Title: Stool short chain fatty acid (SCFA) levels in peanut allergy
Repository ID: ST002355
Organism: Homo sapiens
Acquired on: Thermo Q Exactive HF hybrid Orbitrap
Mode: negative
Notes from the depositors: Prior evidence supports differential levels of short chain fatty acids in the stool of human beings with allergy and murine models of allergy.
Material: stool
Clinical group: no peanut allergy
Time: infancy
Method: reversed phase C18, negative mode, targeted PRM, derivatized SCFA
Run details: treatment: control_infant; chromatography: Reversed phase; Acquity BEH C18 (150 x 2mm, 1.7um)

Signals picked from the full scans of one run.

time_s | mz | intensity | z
241 | 225.107 | 3.7e4 | -
241 | 189.030 | 3.7e4 | -
241 | 188.949 | 3.1e4 | -
241 | 229.025 | 3.0e4 | -
241 | 165.019 | 2.1e4 | -
241 | 179.071 | 1.7e4 | -
241 | 157.086 | 1.3e4 | -
241 | 183.067 | 1.3e4 | -
241 | 177.066 | 1.2e4 | -
241 | 155.070 | 1.1e4 | -
242 | 167.065 | 9.5e3 | -
243 | 153.077 | 1.1e4 | -
243 | 327.907 | 1.1e4 | -
243 | 252.916 | 9.2e3 | -
244 | 243.947 | 9.2e3 | -
244 | 230.105 | 1.2e4 | -
244 | 378.919 | 1.1e4 | -
244 | 185.083 | 1.2e4 | -
244 | 174.914 | 1.1e4 | -
244 | 202.039 | 1.1e4 | -
244 | 215.067 | 1.0e4 | -
245 | 427.148 | 1.3e4 | -
245 | 216.919 | 1.1e4 | -
245 | 230.078 | 1.1e4 | -
246 | 190.975 | 3.0e4 | -
246 | 333.895 | 1.2e4 | -
246 | 249.099 | 1.2e4 | -
246 | 357.839 | 1.1e4 | -
246 | 232.879 | 1.0e4 | -
246 | 200.094 | 1.0e4 | -
246 | 205.937 | 3.3e4 | -
246 | 300.919 | 1.3e4 | -
246 | 156.924 | 1.2e4 | -
246 | 222.903 | 1.1e4 | -
246 | 164.895 | 1.1e4 | -
246 | 199.007 | 9.5e3 | -
246 | 163.941 | 1.7e4 | -
246 | 216.889 | 1.0e4 | -
247 | 309.857 | 2.6e4 | -
247 | 233.935 | 1.2e4 | -
